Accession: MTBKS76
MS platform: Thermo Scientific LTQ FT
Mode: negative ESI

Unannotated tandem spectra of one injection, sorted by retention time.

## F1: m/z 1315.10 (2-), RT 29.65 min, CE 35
1268.29 100

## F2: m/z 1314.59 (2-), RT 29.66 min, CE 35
1268.32 100

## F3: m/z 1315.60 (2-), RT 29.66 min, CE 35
1268.31 100
1269.37 14

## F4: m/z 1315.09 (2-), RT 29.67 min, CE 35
1268.32 100

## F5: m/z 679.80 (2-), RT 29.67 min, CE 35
656.63 100
657.47 2
658.32 3
1106.18 2
1136.32 4
1137.39 2
1268.35 33
1269.45 16
1314.01 5
1315.00 2

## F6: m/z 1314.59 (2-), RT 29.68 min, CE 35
1268.31 100

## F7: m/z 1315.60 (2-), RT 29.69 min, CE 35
1268.30 100
1269.33 14

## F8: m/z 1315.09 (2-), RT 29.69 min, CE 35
1268.29 100

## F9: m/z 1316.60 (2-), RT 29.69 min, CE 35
1268.35 100
1269.34 58
1270.42 4

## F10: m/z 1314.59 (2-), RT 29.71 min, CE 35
1268.28 100

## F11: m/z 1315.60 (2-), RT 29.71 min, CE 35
1268.32 100
1269.35 11

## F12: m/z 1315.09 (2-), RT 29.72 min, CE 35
1268.26 100

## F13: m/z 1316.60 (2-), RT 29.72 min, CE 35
1268.31 100
1269.29 66
1270.20 7

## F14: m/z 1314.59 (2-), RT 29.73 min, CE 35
1268.28 100

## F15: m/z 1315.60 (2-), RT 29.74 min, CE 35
1268.32 100
1269.46 16

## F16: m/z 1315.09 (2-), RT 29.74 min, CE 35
1268.29 100

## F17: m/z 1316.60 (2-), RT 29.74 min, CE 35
1268.34 100
1269.31 61
1270.40 6

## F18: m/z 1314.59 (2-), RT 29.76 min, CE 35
1268.31 100

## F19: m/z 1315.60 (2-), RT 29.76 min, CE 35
1268.26 100
1269.26 10

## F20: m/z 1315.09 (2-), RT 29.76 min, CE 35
1268.28 100

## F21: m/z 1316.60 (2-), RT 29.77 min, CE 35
1268.35 100
1269.30 58
1270.38 5

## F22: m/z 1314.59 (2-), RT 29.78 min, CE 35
1268.29 100

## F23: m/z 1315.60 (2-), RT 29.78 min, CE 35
1268.33 100
1269.39 14

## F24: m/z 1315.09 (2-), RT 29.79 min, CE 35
1268.32 100

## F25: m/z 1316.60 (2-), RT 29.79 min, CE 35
1268.32 100
1269.37 59
1270.30 8

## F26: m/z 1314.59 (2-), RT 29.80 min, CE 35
1268.31 100

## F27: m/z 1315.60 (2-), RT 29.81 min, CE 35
1268.30 100
1269.44 15

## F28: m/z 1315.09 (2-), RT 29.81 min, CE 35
1268.27 100

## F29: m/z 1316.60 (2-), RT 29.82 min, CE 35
1268.36 100
1269.32 53
1270.26 4

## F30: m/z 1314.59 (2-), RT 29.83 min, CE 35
1268.29 100

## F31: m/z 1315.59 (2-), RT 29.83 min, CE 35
1268.32 100
1269.42 11

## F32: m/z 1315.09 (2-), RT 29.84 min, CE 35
1268.28 100

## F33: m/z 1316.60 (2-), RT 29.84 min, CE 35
1268.31 100
1269.34 62
1270.57 3

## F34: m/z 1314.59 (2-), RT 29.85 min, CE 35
1268.31 100

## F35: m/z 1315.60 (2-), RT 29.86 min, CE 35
1268.36 100
1269.33 12

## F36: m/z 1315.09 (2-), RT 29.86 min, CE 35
1268.32 100

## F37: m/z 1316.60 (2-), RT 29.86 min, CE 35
1268.33 100
1269.34 53
1270.31 6

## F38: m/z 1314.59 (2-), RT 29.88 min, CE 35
1268.31 100

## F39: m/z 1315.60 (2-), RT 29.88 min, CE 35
1268.30 100
1269.35 13

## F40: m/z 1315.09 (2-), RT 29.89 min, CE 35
1268.29 100

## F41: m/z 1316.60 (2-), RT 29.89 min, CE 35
1268.30 100
1269.29 53
1270.36 7

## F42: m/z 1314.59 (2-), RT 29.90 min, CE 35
1268.29 100

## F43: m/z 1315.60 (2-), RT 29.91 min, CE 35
1268.35 100
1269.31 16

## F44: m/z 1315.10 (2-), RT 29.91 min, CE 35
1268.29 100

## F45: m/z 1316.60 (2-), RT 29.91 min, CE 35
1268.36 100
1269.34 55
1270.41 5

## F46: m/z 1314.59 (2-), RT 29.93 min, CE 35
1268.25 100

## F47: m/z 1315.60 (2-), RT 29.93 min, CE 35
1268.29 100
1269.45 15

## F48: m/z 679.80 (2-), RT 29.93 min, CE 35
656.62 100
657.75 2
658.45 2
659.31 3
660.50 1
974.38 1
1106.23 1
1136.36 3
1137.42 1
1268.33 38
1269.39 17
1313.99 5
1315.00 1

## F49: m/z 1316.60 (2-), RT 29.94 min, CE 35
1268.35 100
1269.33 56
1270.26 6

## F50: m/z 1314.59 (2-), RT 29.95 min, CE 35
1268.33 100

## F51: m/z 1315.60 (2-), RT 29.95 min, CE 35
1268.27 100
1269.38 20

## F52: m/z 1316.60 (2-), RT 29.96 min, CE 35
1268.28 100
1269.32 61
1270.35 6

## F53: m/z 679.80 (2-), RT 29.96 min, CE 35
656.62 100
657.86 1
658.97 2
660.14 2
1106.31 1
1136.21 3
1137.42 1
1268.29 36
1269.41 16
1313.96 3
1315.03 1

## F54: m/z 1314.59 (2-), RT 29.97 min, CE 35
1268.30 100

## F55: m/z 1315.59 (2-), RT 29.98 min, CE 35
1268.29 100
1269.39 20

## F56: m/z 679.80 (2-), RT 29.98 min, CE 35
656.67 100
657.84 3
658.87 2
660.99 1
1106.24 2
1136.34 3
1137.29 1
1268.32 33
1269.40 19
1314.13 4
1315.22 2

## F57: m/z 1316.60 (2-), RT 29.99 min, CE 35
1268.35 100
1269.34 53
1270.42 5

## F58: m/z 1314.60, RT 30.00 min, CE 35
1268.28 100

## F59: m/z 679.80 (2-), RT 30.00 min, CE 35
656.63 100
657.88 3
658.67 2
659.74 2
974.22 1
1106.25 2
1136.35 3
1137.42 2
1268.30 32
1269.37 19
1314.04 6
1315.05 2

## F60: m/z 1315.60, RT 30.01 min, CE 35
1268.33 100
1269.27 20

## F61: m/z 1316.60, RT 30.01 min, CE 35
1268.39 100
1269.33 53
1270.36 7

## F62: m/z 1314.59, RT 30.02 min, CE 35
1268.28 100

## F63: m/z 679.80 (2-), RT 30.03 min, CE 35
515.99 1
656.63 100
657.88 3
658.94 3
1106.28 2
1136.27 4
1137.40 1
1268.32 33
1269.27 16
1313.95 6
1315.00 1

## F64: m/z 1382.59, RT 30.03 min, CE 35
1268.29 8
1269.34 3
1290.38 1
1334.17 5
1336.15 100

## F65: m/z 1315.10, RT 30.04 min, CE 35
1268.32 100

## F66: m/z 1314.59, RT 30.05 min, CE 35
1268.31 100

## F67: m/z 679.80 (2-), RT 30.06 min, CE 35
516.09 3
656.67 100
658.24 4
659.23 2
1106.29 1
1136.33 3
1268.29 33
1269.30 20
1313.97 4
1315.22 2

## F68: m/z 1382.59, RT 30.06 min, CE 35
1174.26 2
1268.18 7
1269.17 2
1290.21 2
1333.79 1
1334.39 5
1335.66 17
1336.30 100

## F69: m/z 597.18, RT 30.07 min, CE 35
271.03 6
323.08 5
357.04 64
358.03 11
387.08 59
388.04 11
417.07 21
418.13 5
459.03 13
476.97 100
478.02 20
489.03 11
507.05 10
579.05 22

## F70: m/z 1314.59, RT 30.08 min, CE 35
1268.29 100

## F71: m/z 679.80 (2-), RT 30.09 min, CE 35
514.97 2
516.12 3
635.24 2
655.99 3
656.71 100
657.84 3
658.83 2
659.82 2
1106.39 2
1136.59 3
1268.27 32
1269.30 16
1314.01 7
1315.12 2

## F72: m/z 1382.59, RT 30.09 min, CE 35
1174.35 2
1175.24 2
1268.27 6
1269.46 1
1290.49 2
1334.16 5
1336.11 100

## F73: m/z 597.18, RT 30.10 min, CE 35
271.02 5
357.05 66
358.21 10
387.11 57
388.08 15
417.09 19
418.10 5
459.01 17
476.99 100
477.98 21
489.11 12
507.09 10
579.10 14
580.12 4

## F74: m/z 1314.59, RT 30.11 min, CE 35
1266.20 2
1268.31 100

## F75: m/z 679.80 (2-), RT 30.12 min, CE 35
515.09 3
516.14 12
517.03 2
655.93 6
656.69 100
657.94 4
658.88 4
660.02 3
1106.27 2
1136.34 3
1268.29 34
1269.30 16
1313.90 4
1314.87 2

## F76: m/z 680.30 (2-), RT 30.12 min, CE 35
515.13 3
516.06 9
517.15 2
656.63 100
657.80 6
658.89 2
1106.31 2
1136.39 3
1137.29 2
1268.33 24
1269.28 16
1270.30 3
1314.01 5
1315.24 2

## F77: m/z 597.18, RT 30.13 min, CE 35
271.02 4
357.10 61
358.20 10
387.07 51
388.14 11
417.05 20
418.17 5
459.08 15
477.03 100
478.01 18
489.04 12
507.05 9
579.03 16
580.08 5

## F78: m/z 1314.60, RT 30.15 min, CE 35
1106.31 1
1266.33 2
1268.31 100

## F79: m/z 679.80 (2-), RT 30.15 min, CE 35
515.05 9
516.06 22
517.08 4
610.24 2
633.03 3
635.19 2
655.92 5
656.63 100
658.33 4
1106.43 2
1136.20 2
1268.28 39
1269.34 11
1313.98 4

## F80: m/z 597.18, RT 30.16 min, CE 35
271.09 5
357.01 62
358.16 11
387.12 55
388.09 11
417.08 19
418.20 5
459.06 16
459.98 4
477.03 100
478.01 19
489.11 13
507.02 12
579.08 16

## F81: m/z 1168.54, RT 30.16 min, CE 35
1005.98 2
1044.21 8
1104.17 100
1121.56 4
1122.20 29

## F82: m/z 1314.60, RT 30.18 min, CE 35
1106.29 2
1107.44 1
1266.30 4
1268.28 100

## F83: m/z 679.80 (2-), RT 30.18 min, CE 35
515.09 12
516.06 35
517.11 7
609.96 3
633.96 3
634.89 3
655.85 10
656.67 100
658.05 4
1106.36 3
1136.25 3
1268.27 41
1269.41 14
1314.01 4

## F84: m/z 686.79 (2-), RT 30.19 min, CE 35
559.76 15
582.43 43
583.16 9
603.45 25
604.27 7
618.32 8
640.51 14
641.12 11
663.55 100
1120.21 27
1121.28 10
1162.31 7
1166.01 24
1207.96 18

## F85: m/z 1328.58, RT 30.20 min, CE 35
1106.28 1
1120.32 15
1162.19 5
1222.27 7
1238.25 2
1282.15 100

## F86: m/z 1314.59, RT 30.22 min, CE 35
1106.21 3
1107.28 1
1266.18 4
1268.27 100

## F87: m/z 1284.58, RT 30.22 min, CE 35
1060.43 1
1102.37 3
1103.38 1
1120.28 4
1121.21 3
1162.20 1
1238.39 100

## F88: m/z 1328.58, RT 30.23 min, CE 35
1104.28 1
1120.34 13
1162.21 6
1222.19 7
1238.28 3
1282.10 100

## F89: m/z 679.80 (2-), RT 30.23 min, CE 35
515.06 14
516.05 31
517.10 10
610.04 4
633.04 3
634.05 3
635.06 3
656.59 100
657.91 3
1106.37 3
1136.15 4
1268.31 36
1269.42 11
1314.07 7

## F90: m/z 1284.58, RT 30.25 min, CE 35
1102.42 1
1120.27 2
1121.41 1
1238.26 100

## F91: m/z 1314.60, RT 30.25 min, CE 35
1106.28 4
1107.38 2
1266.23 5
1268.30 100
